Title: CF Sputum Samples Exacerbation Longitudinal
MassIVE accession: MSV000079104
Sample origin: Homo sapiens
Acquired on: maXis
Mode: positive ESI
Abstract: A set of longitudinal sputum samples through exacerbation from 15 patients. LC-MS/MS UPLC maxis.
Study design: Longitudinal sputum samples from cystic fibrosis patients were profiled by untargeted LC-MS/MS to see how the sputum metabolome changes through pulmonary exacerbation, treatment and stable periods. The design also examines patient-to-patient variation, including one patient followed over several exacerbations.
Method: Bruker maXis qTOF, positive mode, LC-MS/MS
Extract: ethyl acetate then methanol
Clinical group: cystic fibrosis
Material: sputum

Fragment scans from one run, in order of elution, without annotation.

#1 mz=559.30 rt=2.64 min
(554.24,324)
(526.81,359)
(487.28,506)
(442.80,333)
(372.39,372)
(370.65,350)
(340.13,385)
(330.18,372)
(244.13,999)
(155.08,515)

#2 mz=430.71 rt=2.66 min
(390.50,500)
(335.22,493)
(333.43,513)
(312.90,630)
(293.59,486)
(240.08,520)
(239.10,520)
(195.61,513)
(155.08,500)
(129.10,999)

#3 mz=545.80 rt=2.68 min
(490.09,177)
(452.02,194)
(356.37,175)
(341.19,367)
(252.14,414)
(244.13,390)
(195.11,242)
(155.08,788)
(127.09,999)
(126.06,271)

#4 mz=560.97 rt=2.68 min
(561.31,590)
(499.02,409)
(484.14,378)
(482.88,378)
(465.02,388)
(406.91,378)
(389.90,378)
(388.89,487)
(354.12,393)
(244.13,999)

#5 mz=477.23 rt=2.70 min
(455.17,385)
(436.17,379)
(410.24,433)
(386.87,406)
(376.55,379)
(195.12,550)
(155.08,978)
(147.08,406)
(127.09,999)
(109.08,454)

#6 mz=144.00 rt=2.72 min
(138.95,587)
(133.98,608)
(128.62,566)
(124.97,618)
(121.94,608)
(120.95,546)
(115.97,752)
(106.96,741)
(103.05,577)
(97.96,999)

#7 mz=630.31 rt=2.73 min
(623.35,774)
(526.31,612)
(504.24,500)
(360.71,705)
(312.18,693)
(276.08,475)
(244.13,687)
(195.12,637)
(167.13,481)
(155.08,999)

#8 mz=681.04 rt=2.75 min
(668.84,534)
(663.85,587)
(630.49,579)
(598.72,557)
(518.75,572)
(509.24,564)
(495.76,519)
(253.15,549)
(185.10,999)
(157.09,778)

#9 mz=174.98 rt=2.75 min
(174.97,999)
(158.97,551)
(157.96,222)
(156.96,402)
(148.45,236)
(140.96,378)
(138.95,292)
(116.93,382)
(97.96,256)
(89.95,236)

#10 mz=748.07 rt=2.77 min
(747.72,593)
(744.45,475)
(697.04,425)
(654.18,462)
(642.01,493)
(638.88,450)
(627.76,431)
(533.93,393)
(415.87,437)
(155.08,999)

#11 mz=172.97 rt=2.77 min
(156.96,999)
(152.95,425)
(150.02,548)
(142.98,692)
(138.95,758)
(136.00,369)
(134.94,548)
(133.98,707)
(118.93,405)
(115.97,364)

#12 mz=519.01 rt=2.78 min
(507.51,521)
(498.51,462)
(480.49,542)
(451.50,999)
(442.99,457)
(442.49,484)
(415.37,563)
(395.49,914)
(360.18,473)
(155.08,617)

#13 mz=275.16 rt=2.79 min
(245.14,536)
(230.93,746)
(223.11,919)
(212.92,608)
(197.11,803)
(180.95,854)
(152.95,890)
(134.94,999)
(120.08,789)
(111.99,528)

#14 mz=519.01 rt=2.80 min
(498.50,652)
(480.50,999)
(442.57,440)
(442.49,639)
(441.28,434)
(424.48,571)
(395.49,639)
(282.91,440)
(245.15,422)
(210.92,459)

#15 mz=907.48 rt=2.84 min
(874.63,322)
(854.05,278)
(827.65,312)
(794.23,292)
(777.61,463)
(750.96,278)
(533.96,292)
(245.13,536)
(244.13,999)
(204.09,424)

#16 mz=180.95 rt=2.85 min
(176.99,631)
(152.96,472)
(150.96,416)
(140.96,437)
(138.00,409)
(134.94,999)
(122.95,721)
(120.95,409)
(116.93,749)
(101.95,493)

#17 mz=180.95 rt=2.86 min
(152.95,777)
(149.06,476)
(140.97,491)
(136.46,547)
(134.94,999)
(122.95,658)
(116.93,745)
(101.95,809)
(97.99,491)
(97.97,777)

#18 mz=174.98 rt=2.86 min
(174.97,999)
(158.97,304)
(156.96,623)
(138.95,380)
(133.98,254)
(124.95,254)
(122.95,380)
(120.96,296)
(116.93,422)
(106.97,258)

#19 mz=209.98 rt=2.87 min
(176.98,626)
(158.97,776)
(142.99,505)
(140.96,699)
(135.96,318)
(133.98,999)
(129.95,344)
(124.98,501)
(123.95,413)
(122.95,340)

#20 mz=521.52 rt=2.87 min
(510.82,411)
(507.49,621)
(498.99,523)
(460.50,355)
(451.50,583)
(442.98,527)
(442.49,999)
(433.57,360)
(430.81,364)
(427.83,373)

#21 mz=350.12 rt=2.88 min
(321.55,131)
(189.10,152)
(174.06,183)
(160.05,220)
(146.07,134)
(137.08,141)
(130.07,129)
(114.04,213)
(114.00,267)
(106.07,999)

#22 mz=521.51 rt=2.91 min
(508.01,440)
(507.50,453)
(480.49,613)
(463.53,446)
(463.00,440)
(451.51,733)
(424.48,999)
(354.43,466)
(229.16,460)
(203.10,426)

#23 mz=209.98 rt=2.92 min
(194.91,423)
(176.98,692)
(158.97,999)
(145.95,322)
(142.98,505)
(140.96,449)
(133.98,793)
(124.97,632)
(115.97,423)
(106.96,299)

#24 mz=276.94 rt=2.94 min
(262.87,412)
(254.97,383)
(230.96,685)
(223.42,459)
(198.94,999)
(194.91,697)
(180.95,383)
(165.90,715)
(138.97,383)
(115.04,383)

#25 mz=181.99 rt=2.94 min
(158.99,369)
(142.99,490)
(136.98,394)
(134.95,412)
(133.98,999)
(122.95,527)
(118.94,430)
(116.93,963)
(106.97,406)
(104.01,400)

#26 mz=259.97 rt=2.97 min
(236.95,999)
(216.94,353)
(212.93,330)
(201.94,316)
(200.93,637)
(198.92,520)
(194.92,595)
(181.42,381)
(133.98,576)
(124.97,330)

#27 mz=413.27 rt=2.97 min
(370.89,999)
(368.89,631)
(352.88,666)
(320.90,494)
(316.87,338)
(310.92,333)
(274.86,338)
(258.89,358)
(248.05,399)
(222.17,368)

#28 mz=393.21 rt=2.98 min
(393.22,999)
(320.90,221)
(296.40,221)
(281.73,203)
(276.90,307)
(244.40,209)
(238.04,209)
(236.09,212)
(167.04,209)
(149.03,492)

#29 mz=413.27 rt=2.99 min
(370.89,722)
(352.88,690)
(350.88,999)
(334.86,535)
(330.40,509)
(301.15,470)
(292.91,709)
(288.90,477)
(227.75,464)
(120.09,464)

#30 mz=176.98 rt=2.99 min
(176.98,568)
(174.98,440)
(170.97,591)
(163.99,330)
(158.97,674)
(156.96,367)
(140.96,330)
(134.94,390)
(122.95,999)
(116.00,307)

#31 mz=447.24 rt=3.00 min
(415.56,282)
(415.22,566)
(410.90,268)
(405.90,442)
(367.88,271)
(341.67,275)
(287.83,268)
(205.10,282)
(188.07,999)
(159.09,426)

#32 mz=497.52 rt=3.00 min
(497.26,651)
(419.46,589)
(418.56,511)
(370.83,534)
(346.86,627)
(318.18,573)
(314.19,527)
(311.87,604)
(227.18,534)
(188.07,999)

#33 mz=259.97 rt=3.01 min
(237.95,323)
(236.95,999)
(231.94,284)
(218.94,372)
(207.93,245)
(200.93,454)
(198.93,294)
(194.92,307)
(172.96,274)
(106.96,401)

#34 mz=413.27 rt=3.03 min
(388.89,486)
(370.88,999)
(352.88,465)
(334.86,534)
(320.89,523)
(316.86,534)
(292.91,433)
(286.16,460)
(274.89,497)
(120.08,566)

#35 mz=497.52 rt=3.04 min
(497.26,999)
(463.33,608)
(453.20,782)
(446.74,510)
(387.52,489)
(385.85,503)
(383.82,517)
(349.53,489)
(226.12,566)
(188.07,873)

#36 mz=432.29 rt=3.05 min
(387.52,745)
(360.75,708)
(338.34,654)
(336.89,826)
(294.90,890)
(290.91,672)
(281.85,808)
(267.98,636)
(177.12,999)
(120.08,690)

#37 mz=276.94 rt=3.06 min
(236.95,327)
(223.45,312)
(212.92,338)
(198.93,353)
(183.91,338)
(179.00,371)
(167.92,382)
(152.95,368)
(134.94,999)
(116.93,297)

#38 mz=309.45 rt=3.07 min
(282.61,964)
(270.92,818)
(269.93,628)
(255.87,655)
(248.91,715)
(241.86,655)
(232.60,999)
(218.59,655)
(213.96,835)
(192.90,637)

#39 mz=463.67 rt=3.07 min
(463.67,719)
(456.17,340)
(427.49,276)
(419.16,999)
(404.18,272)
(397.65,301)
(370.88,394)
(347.15,401)
(330.16,272)
(305.13,279)

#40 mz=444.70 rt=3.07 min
(396.88,385)
(394.83,375)
(366.86,370)
(365.15,562)
(358.88,432)
(280.11,385)
(262.92,375)
(229.16,640)
(202.09,520)
(136.08,999)

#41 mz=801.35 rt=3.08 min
(653.26,330)
(524.24,372)
(505.23,325)
(411.16,825)
(392.20,659)
(391.20,999)
(371.72,325)
(278.12,636)
(248.09,471)
(226.12,443)

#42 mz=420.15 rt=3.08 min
(376.15,506)
(375.65,999)
(363.66,352)
(354.63,429)
(338.64,402)
(320.91,348)
(318.13,484)
(300.69,370)
(294.38,344)
(188.07,316)

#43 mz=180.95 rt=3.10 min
(176.98,360)
(152.95,331)
(151.91,337)
(140.96,559)
(138.99,377)
(135.94,360)
(124.98,371)
(122.95,291)
(116.93,999)
(97.97,342)

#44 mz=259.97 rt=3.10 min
(252.95,386)
(236.95,718)
(218.94,653)
(217.93,281)
(212.92,299)
(200.93,999)
(198.94,231)
(198.92,335)
(194.91,321)
(153.94,317)

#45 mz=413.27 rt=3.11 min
(390.35,563)
(388.90,597)
(370.89,999)
(353.87,617)
(352.88,764)
(350.88,644)
(334.86,637)
(316.86,670)
(290.91,684)
(202.11,657)

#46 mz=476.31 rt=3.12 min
(373.88,297)
(335.07,278)
(330.51,312)
(322.41,248)
(318.88,255)
(288.97,274)
(193.06,252)
(133.09,999)
(120.08,252)
(117.07,304)

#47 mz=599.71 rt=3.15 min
(599.72,999)
(536.27,351)
(480.82,430)
(480.43,338)
(393.49,347)
(390.18,416)
(352.68,314)
(283.11,328)
(159.09,481)
(142.06,319)

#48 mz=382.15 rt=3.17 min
(285.13,368)
(247.08,309)
(213.07,374)
(201.07,531)
(178.09,861)
(173.07,299)
(160.05,810)
(146.06,296)
(127.05,387)
(106.07,999)

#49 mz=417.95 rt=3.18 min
(397.90,365)
(367.20,491)
(355.17,473)
(338.92,452)
(274.63,391)
(205.10,447)
(189.07,339)
(188.07,999)
(110.07,621)
(101.07,413)

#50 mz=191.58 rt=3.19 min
(160.04,485)
(150.09,364)
(145.08,563)
(130.07,378)
(128.05,423)
(121.01,722)
(120.05,361)
(118.07,888)
(114.04,999)
(106.08,394)

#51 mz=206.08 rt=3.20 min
(173.98,513)
(165.01,592)
(164.97,566)
(156.58,690)
(151.01,592)
(150.96,592)
(140.97,583)
(130.98,583)
(120.96,999)
(116.93,504)

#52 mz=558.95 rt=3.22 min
(520.03,264)
(489.50,254)
(415.24,290)
(226.13,260)
(211.14,312)
(205.10,814)
(189.08,599)
(188.07,999)
(183.17,247)
(159.09,371)

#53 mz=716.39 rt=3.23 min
(648.32,669)
(581.33,598)
(577.18,598)
(500.31,732)
(496.25,739)
(478.22,795)
(336.16,999)
(286.50,598)
(279.14,834)
(226.11,629)

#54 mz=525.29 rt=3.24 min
(525.30,999)
(518.21,227)
(418.08,215)
(407.35,221)
(404.24,230)
(398.49,197)
(379.85,200)
(285.18,212)
(157.17,194)
(120.08,375)

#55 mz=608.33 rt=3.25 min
(604.25,262)
(515.30,266)
(508.27,310)
(430.23,278)
(415.22,253)
(315.18,294)
(235.11,221)
(234.11,999)
(201.13,231)
(147.08,515)

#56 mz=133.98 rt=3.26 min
(133.98,999)
(125.94,236)
(124.98,306)
(115.97,246)
(110.97,281)
(107.47,351)
(106.96,346)
(106.07,231)
(97.96,266)
(88.95,321)

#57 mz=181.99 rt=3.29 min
(170.97,438)
(158.97,568)
(142.99,445)
(134.94,999)
(133.98,561)
(116.93,616)
(115.96,520)
(106.96,595)
(103.49,547)
(101.95,500)

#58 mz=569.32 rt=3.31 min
(569.32,999)
(528.27,265)
(513.13,242)
(448.88,265)
(442.15,242)
(405.01,231)
(379.34,250)
(306.18,303)
(294.92,246)
(185.17,254)

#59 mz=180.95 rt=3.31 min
(176.98,630)
(170.97,860)
(160.91,476)
(159.02,522)
(152.96,669)
(151.95,476)
(140.96,707)
(134.94,699)
(122.95,860)
(116.93,999)

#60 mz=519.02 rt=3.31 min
(501.28,385)
(498.50,999)
(480.49,530)
(460.85,352)
(451.05,356)
(443.50,413)
(442.50,389)
(434.00,394)
(339.48,431)
(326.63,352)
